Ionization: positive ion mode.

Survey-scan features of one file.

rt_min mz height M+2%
16.46 438.375 1.3e2 -
16.46 509.462 1.3e2 -
16.46 685.528 1.2e2 -
16.46 608.596 1.1e2 -
16.46 627.520 8.7e1 -
16.46 462.385 7.8e1 -
16.46 644.495 7.8e1 -
16.46 511.479 7.6e1 -
16.46 409.347 7.2e1 -
16.46 853.566 6.6e1 -
16.46 660.508 6.4e1 -
16.46 389.280 6.2e1 -
16.46 355.289 6.2e1 -
16.46 638.641 5.9e1 -
16.46 711.599 5.5e1 -
16.46 760.574 5.2e1 -
16.46 403.287 4.9e1 -
16.46 413.380 3.8e1 -
16.46 690.553 3.7e1 -
16.47 602.534 1.3e2 -
16.47 473.360 1.1e2 -
16.47 520.460 1.1e2 -
16.47 419.327 7.3e1 -
16.47 502.411 7.2e1 -
16.47 429.317 6.6e1 -
16.47 704.685 4.4e1 -
16.47 848.657 3.4e1 -
16.48 556.438 1.3e2 -
16.48 459.351 1.1e2 -
16.48 730.458 8.7e1 -
16.48 397.332 7.2e1 -
16.48 846.648 7.2e1 -
16.48 838.584 6.2e1 -
16.48 142.095 2.9e1 -
16.49 550.512 1.4e2 -
16.49 357.255 1.2e2 -
16.49 513.410 1.1e2 -
16.49 598.504 8.7e1 -
16.49 577.533 8.4e1 -
16.49 809.536 8.2e1 -
16.49 568.574 8.1e1 -
16.49 537.410 6.9e1 -
16.50 618.569 1.3e2 -
16.50 601.490 1.2e2 -
16.50 466.399 1.1e2 -
16.50 625.522 1.0e2 -
16.50 541.435 1.0e2 -
16.50 504.428 9.2e1 -
16.50 629.515 9.1e1 -
16.50 568.478 8.6e1 -
16.50 802.612 7.7e1 -
16.50 669.549 7.5e1 -
16.50 711.591 6.8e1 -
16.50 403.296 5.5e1 -
16.50 102.089 5.3e1 -
16.50 456.424 4.7e1 -
16.50 733.555 4.5e1 -
16.50 353.286 4.3e1 -
16.50 430.324 3.2e1 -
16.51 557.446 1.2e2 -
16.51 523.485 1.1e2 -
16.51 648.611 1.1e2 -
16.51 660.627 8.6e1 -
16.51 544.457 8.4e1 -
16.51 758.581 7.7e1 -
16.51 365.281 6.0e1 -
16.51 184.982 5.0e1 -
16.51 444.336 4.5e1 -
16.51 555.558 4.2e1 -
16.51 770.622 3.8e1 -
16.51 603.514 1.3e2 -
16.51 533.457 1.2e2 -
16.51 481.434 1.1e2 -
16.51 366.313 1.0e2 -
16.51 530.441 8.4e1 -
16.51 609.514 8.3e1 -
16.51 674.635 7.4e1 -
16.51 707.503 6.4e1 -
16.51 336.291 6.1e1 -
16.51 809.547 6.1e1 -
16.51 772.605 5.3e1 -
16.51 405.308 4.8e1 -
16.52 559.465 1.2e2 -
16.52 527.423 1.2e2 -
16.52 627.510 9.1e1 -
16.52 616.457 9.1e1 -
16.52 389.286 4.9e1 -
16.52 623.621 4.6e1 -
16.52 763.525 3.3e1 -
16.52 652.499 3.1e1 -
16.53 550.520 1.4e2 -
16.53 455.390 1.2e2 -
16.53 642.546 1.1e2 -
16.53 583.493 1.1e2 -
16.53 541.442 1.0e2 -
16.53 650.636 9.0e1 -
16.53 466.410 8.8e1 -
16.53 492.428 8.5e1 -
16.53 512.502 7.1e1 -
16.53 652.640 6.7e1 -
16.53 663.458 5.3e1 -
16.53 406.338 4.1e1 -
16.54 545.458 1.3e2 -
16.54 555.460 1.2e2 -
16.54 722.512 6.1e1 -
16.54 217.100 6.0e1 -
16.54 349.288 5.3e1 -
16.54 484.481 4.6e1 -
16.55 584.483 1.1e2 -
16.55 646.605 9.3e1 -
16.55 664.652 7.9e1 -
16.55 483.446 7.5e1 -
16.55 486.380 6.4e1 -
16.55 354.280 6.3e1 -
16.55 676.662 5.6e1 -
16.55 795.553 5.6e1 -
16.56 508.467 1.2e2 -
16.56 520.465 1.0e2 -
16.56 703.558 9.1e1 -
16.56 641.537 9.1e1 -
16.56 411.349 8.8e1 -
16.56 667.540 6.3e1 -
16.56 407.325 5.7e1 -
16.56 352.293 5.6e1 -
16.56 353.282 4.5e1 -
16.56 416.307 4.1e1 -
16.56 417.315 3.4e1 -
16.56 620.588 1.2e2 -
16.56 622.605 1.0e2 -
16.56 655.540 8.9e1 -
16.56 630.576 8.3e1 -
16.56 488.385 6.8e1 -
16.56 539.525 6.6e1 -
16.56 399.287 6.4e1 -
16.56 724.616 4.6e1 -
16.56 444.342 4.5e1 -
16.56 382.331 4.3e1 -
16.57 714.571 1.1e2 -
16.57 697.588 8.1e1 -
16.57 102.084 7.8e1 -
16.57 412.371 5.2e1 -
16.57 369.310 5.0e1 -
16.57 679.448 4.2e1 -
16.58 521.469 1.3e2 -
16.58 605.531 1.3e2 -
16.58 451.385 1.2e2 -
16.58 435.356 9.9e1 -
16.58 685.553 9.5e1 -
16.58 643.535 8.8e1 -
16.58 518.438 8.7e1 -
16.58 595.588 6.1e1 -
16.58 338.332 3.6e1 -
16.59 670.555 1.3e2 -
16.59 645.535 1.2e2 -
16.59 590.541 1.2e2 -
16.59 735.446 1.1e2 -
16.59 625.525 1.1e2 -
16.59 627.520 1.0e2 -
16.59 643.523 9.6e1 -
16.59 581.478 8.2e1 -
16.59 712.614 8.0e1 -
16.59 747.572 7.4e1 -
16.59 313.231 6.4e1 -
16.59 726.622 6.0e1 -
16.60 661.484 1.3e2 -
16.60 477.406 1.2e2 -
16.60 684.571 1.1e2 -
16.60 598.510 9.0e1 -
16.60 636.631 8.6e1 -
16.60 415.297 8.4e1 -
16.60 429.309 7.2e1 -
16.60 582.589 6.7e1 -
16.60 371.267 5.5e1 -
16.60 741.590 5.2e1 -
16.60 500.398 5.1e1 -
16.60 355.294 5.0e1 -
16.61 465.398 1.3e2 -
16.61 601.498 1.2e2 -
16.61 523.476 1.1e2 -
16.61 633.557 1.0e2 -
16.61 452.398 9.7e1 -
16.61 686.545 8.7e1 -
16.61 662.638 8.5e1 -
16.61 742.607 6.4e1 -
16.62 659.532 1.2e2 -
16.62 435.360 1.1e2 -
16.62 560.494 9.3e1 -
16.62 699.578 8.5e1 -
16.62 618.467 6.6e1 -
16.62 434.359 5.7e1 -
16.62 772.587 4.9e1 -
16.62 750.520 4.1e1 -
16.62 594.578 1.3e2 -
16.62 561.462 1.3e2 -
16.62 467.406 1.3e2 -
16.62 545.465 1.2e2 -
16.62 510.477 1.1e2 -
16.62 367.301 9.1e1 -
16.62 653.537 7.5e1 -
16.62 511.484 7.3e1 -
16.62 672.635 4.7e1 -
16.62 706.703 3.5e1 -
16.62 430.325 3.2e1 -
16.62 680.692 3.1e1 -
16.63 582.490 1.4e2 -
16.63 513.417 1.1e2 -
16.63 558.463 1.0e2 -
16.63 608.598 9.8e1 -
16.63 380.315 9.0e1 -
16.63 672.523 7.1e1 -
16.63 740.628 5.2e1 -
16.64 631.523 1.3e2 -
16.64 532.461 1.2e2 -
16.64 622.618 9.7e1 -
16.64 492.433 9.1e1 -
16.64 703.548 8.6e1 -
16.64 462.387 8.3e1 -
16.64 403.290 6.1e1 -
16.64 711.589 5.9e1 -
16.64 577.383 5.3e1 -
16.64 409.349 5.0e1 -
16.64 760.573 4.3e1 -
16.64 651.656 3.7e1 -
16.64 322.293 3.2e1 -
16.64 693.475 3.1e1 -
16.65 629.523 1.1e2 -
16.65 584.492 1.0e2 -
16.65 443.333 9.1e1 -
16.65 453.400 8.8e1 -
16.65 585.492 8.7e1 -
16.65 433.339 7.8e1 -
16.65 610.617 6.8e1 -
16.65 711.599 6.7e1 -
16.65 751.523 5.9e1 -
16.65 789.601 5.0e1 -
16.65 731.588 3.9e1 -
16.65 215.124 3.6e1 -
16.66 603.507 1.4e2 -
16.66 493.433 1.3e2 -
16.66 609.542 1.3e2 -
16.66 508.465 1.2e2 -
16.66 512.403 1.2e2 -
16.66 599.490 1.0e2 -
16.66 641.527 8.4e1 -
16.66 703.534 8.3e1 -
16.66 504.423 8.1e1 -
16.66 488.389 7.5e1 -
16.66 678.680 5.3e1 -
16.66 694.598 4.6e1 -
16.66 555.555 4.0e1 -
16.66 759.599 3.8e1 -
16.67 548.497 1.2e2 -
16.67 530.428 1.2e2 -
16.67 596.586 9.4e1 -
16.67 389.279 5.6e1 -
16.67 511.391 5.5e1 -
16.67 674.648 5.4e1 -
16.67 543.441 1.3e2 -
16.67 451.389 1.2e2 -
16.67 618.573 1.2e2 -
16.67 623.556 1.2e2 -
16.67 450.392 1.1e2 -
16.67 664.653 7.1e1 -
16.67 354.284 6.2e1 -
16.67 688.659 5.2e1 -
16.67 313.234 5.1e1 -
16.67 716.547 4.8e1 -
16.67 833.622 4.6e1 -
16.67 413.382 3.1e1 -
16.68 523.472 1.3e2 -
16.68 508.457 1.0e2 -
16.68 466.405 9.9e1 -
16.68 640.543 8.9e1 -
16.68 697.574 7.5e1 -
16.68 217.101 6.3e1 -
16.68 427.379 6.0e1 -
16.68 368.298 5.0e1 -
16.69 566.548 1.3e2 -
16.69 632.594 9.3e1 -
16.69 793.552 4.7e1 -
16.70 422.342 1.1e2 -
16.70 261.144 9.6e1 -
16.70 582.581 8.9e1 -
16.70 699.585 8.7e1 -
16.70 540.434 7.3e1 -
16.70 457.339 7.3e1 -
16.70 668.560 6.3e1 -
16.70 113.132 4.1e1 -
16.71 475.386 1.3e2 -
16.71 423.348 1.2e2 -
16.71 616.554 9.2e1 -
16.71 783.582 8.4e1 -
16.71 651.548 7.1e1 -
16.71 749.552 6.4e1 -
16.71 458.355 3.6e1 -
16.72 628.522 1.2e2 -
16.72 601.497 1.2e2 -
16.72 588.525 1.0e2 -
16.72 467.418 1.0e2 -
16.72 523.480 1.0e2 -
16.72 476.395 8.0e1 -
16.72 403.297 7.2e1 -
16.72 402.284 6.2e1 -
16.72 369.306 6.2e1 -
16.72 291.245 5.1e1 -
16.72 385.281 5.0e1 -
16.72 799.594 4.8e1 -
16.72 365.279 3.6e1 -
16.72 182.188 3.3e1 -
16.73 700.556 1.4e2 -
16.73 545.458 1.4e2 -
16.73 534.477 1.3e2 -
16.73 532.453 9.2e1 -
16.73 511.484 9.1e1 -
16.73 516.429 8.4e1 -
16.73 715.575 6.2e1 -
16.73 409.350 5.2e1 -
16.73 398.341 4.6e1 -
16.73 522.482 1.3e2 -
16.73 596.582 1.2e2 -
16.73 473.366 1.1e2 -
16.73 560.500 9.5e1 -
16.73 526.516 6.5e1 -
16.73 760.560 3.8e1 -
16.74 505.435 1.4e2 -
16.74 447.354 1.3e2 -
16.74 483.414 1.3e2 -
16.74 493.436 1.2e2 -
16.74 513.402 1.1e2 -
16.74 436.370 1.1e2 -
16.74 510.481 1.1e2 -
16.74 554.545 9.8e1 -
16.74 616.461 9.4e1 -
16.74 516.420 7.8e1 -
16.74 544.444 7.7e1 -
16.74 712.608 7.3e1 -
16.74 788.609 5.9e1 -
16.74 711.600 5.8e1 -
16.74 417.303 5.7e1 -
16.74 723.609 5.2e1 -
16.74 663.646 4.1e1 -
16.74 833.641 3.2e1 -
16.75 620.595 1.3e2 -
16.75 536.498 1.3e2 -
16.75 501.398 1.2e2 -
16.75 602.540 1.1e2 -
16.75 648.624 1.0e2 -
16.75 377.286 6.2e1 -
16.75 474.382 6.0e1 -
16.75 688.645 5.4e1 -
16.75 498.486 5.3e1 -
16.75 717.559 4.8e1 -
16.76 703.554 9.9e1 -
16.76 640.551 8.9e1 -
16.76 502.404 7.3e1 -
16.76 690.666 7.0e1 -
16.76 739.610 4.8e1 -
16.76 413.374 4.5e1 -
16.76 383.325 3.8e1 -
16.76 706.499 3.4e1 -
16.77 424.361 1.2e2 -
16.77 515.414 1.1e2 -
16.77 490.403 9.2e1 -
16.77 728.594 8.1e1 -
16.77 690.647 7.1e1 -
16.77 678.670 6.9e1 -
16.77 695.566 6.8e1 -
16.77 382.327 5.4e1 -
16.77 772.609 5.2e1 -
16.77 661.478 5.0e1 -
16.77 349.281 4.7e1 -
16.77 688.513 4.3e1 -
16.78 551.483 1.4e2 -
16.78 632.582 1.3e2 -
16.78 512.412 1.2e2 -
16.78 618.579 1.1e2 -
16.78 599.499 1.0e2 -
16.78 439.380 9.0e1 -
16.78 408.351 6.7e1 -
16.78 533.360 6.2e1 -
16.78 654.199 4.2e1 -
16.78 832.620 3.7e1 -
16.78 569.465 1.4e2 -
16.78 593.529 1.4e2 -
16.78 452.396 1.0e2 -
16.78 664.648 9.4e1 -
16.78 644.503 9.0e1 -
16.78 448.366 7.2e1 -
16.78 488.392 6.2e1 -
16.78 924.264 5.9e1 -
16.78 359.232 4.5e1 -
16.78 322.287 3.9e1 -
16.78 628.189 3.7e1 -
16.78 720.570 2.9e1 -
16.79 574.486 1.3e2 -
16.79 493.430 1.3e2 -
16.79 473.361 1.3e2 -
16.79 527.428 1.2e2 -
16.79 615.485 1.2e2 -
16.79 366.314 8.7e1 -
